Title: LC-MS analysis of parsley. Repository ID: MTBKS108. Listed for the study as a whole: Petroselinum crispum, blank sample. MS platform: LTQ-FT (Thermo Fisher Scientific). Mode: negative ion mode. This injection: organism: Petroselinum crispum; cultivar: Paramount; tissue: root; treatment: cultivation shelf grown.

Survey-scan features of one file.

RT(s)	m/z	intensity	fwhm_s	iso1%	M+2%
712	851.3596	2.4e4	13	56	-
712	729.3365	2.3e4	11	-	-
712	474.1966	2.0e4	15	-	-
712	191.0671	2.0e4	17	-	-
712	292.1279	1.8e4	17	-	-
715	269.0874	1.4e4	9	-	-
717	294.1668	3.3e4	9	-	-
717	346.1383	3.0e4	11	-	-
717	492.2070	1.8e4	9	-	-
717	604.2566	1.4e4	9	-	-
717	381.1991	1.2e4	9	-	-
719	385.1461	7.3e4	13	-	-
719	338.1566	2.2e4	9	-	-
719	1381.8501	1.7e4	6	-	-
721	146.0454	4.1e4	8	-	-
721	195.0503	2.5e4	6	-	-
721	330.0708	2.2e4	14	-	-
721	1176.4173	1.5e4	12	-	-
721	339.1409	1.4e4	12	-	-
721	556.1643	1.2e4	8	-	-
723	386.1302	5.6e4	12	-	-
723	416.1406	5.0e4	15	-	-
723	269.0514	3.4e4	8	-	-
723	293.0987	3.1e4	8	-	-
723	244.0226	2.2e4	10	-	-
725	331.0547	3.0e4	17	-	-
725	225.0608	2.9e4	9	-	-
725	690.9248	2.7e4	13	-	-
725	605.2411	2.4e4	10	-	-
727	146.0455	7.3e4	11	-	-
727	225.0614	4.2e4	15	-	-
727	375.1144	3.3e4	39	-	-
727	217.0479	3.0e4	21	-	-
727	565.0472	2.5e4	21	-	-
727	453.0646	1.3e4	11	-	-
729	355.0880	5.1e4	24	16	-
729	181.0710	5.0e4	7	-	-
729	279.0387	3.3e4	7	-	-
729	245.0433	2.5e4	17	-	-
729	314.1092	2.5e4	13	-	-
729	606.0740	1.9e4	22	-	-
729	391.1090	1.7e4	13	-	-
729	464.0576	1.7e4	13	-	-
729	585.2273	1.5e4	11	-	-
729	345.4682	1.4e4	15	-	-
729	368.4997	1.3e4	15	-	-
731	517.1408	7.3e4	18	-	-
731	427.1219	6.7e4	13	-	-
731	195.0512	6.2e4	15	-	-
731	487.1779	6.0e4	19	22	-
731	439.0855	3.3e4	19	-	-
731	552.7435	2.7e4	15	-	-
731	789.6277	1.7e4	19	-	-
731	300.1298	1.6e4	17	-	-
732	399.1272	3.6e4	16	-	-
732	227.0744	1.8e4	7	-	-
732	314.1454	1.7e4	17	-	-
732	559.8909	1.5e4	21	-	-
734	482.1279	2.6e4	16	-	-
734	328.1202	2.2e4	16	-	-
734	551.0897	1.3e4	9	-	-
734	519.9647	1.3e4	25	-	-
734	219.0452	1.2e4	16	-	-
734	368.4898	1.2e4	32	-	-
736	461.1275	6.0e4	16	18	-
736	412.1341	2.7e4	11	-	-
736	681.1524	1.9e4	11	-	-
736	407.1404	1.8e4	13	-	-
736	293.0639	1.8e4	16	-	-
736	562.1987	1.7e4	11	-	-
736	518.1440	1.7e4	19	-	-
736	594.2131	1.5e4	12	-	-
738	346.1175	3.8e4	11	-	-
738	237.0612	3.5e4	21	-	-
738	614.1500	3.0e4	16	-	-
738	552.7346	2.4e4	22	-	-
738	310.1144	2.4e4	17	-	-
738	789.6093	2.0e4	11	-	-
738	327.1360	1.8e4	20	-	-
738	385.1463	1.7e4	13	-	-
738	517.1713	1.7e4	8	-	-
738	461.1506	1.6e4	9	-	-
738	502.4845	1.6e4	16	-	-
738	368.4939	1.3e4	31	-	-
740	355.1357	5.4e4	11	-	-
740	279.0391	5.3e4	16	-	-
740	356.1198	4.9e4	16	-	-
740	421.1560	4.9e4	12	-	-
740	228.0802	4.3e4	16	-	-
740	690.9164	3.1e4	20	-	-
740	528.1333	2.4e4	9	-	-
740	503.6754	2.2e4	11	-	-
740	239.0775	1.9e4	14	-	-
740	1105.4502	1.8e4	28	-	-
740	531.1561	1.2e4	9	-	-
742	433.1198	7.1e4	10	17	-
742	343.1242	5.3e4	10	-	-
742	387.1141	4.5e4	17	-	-
742	237.0618	3.6e4	16	-	-
742	225.0615	3.6e4	19	-	-
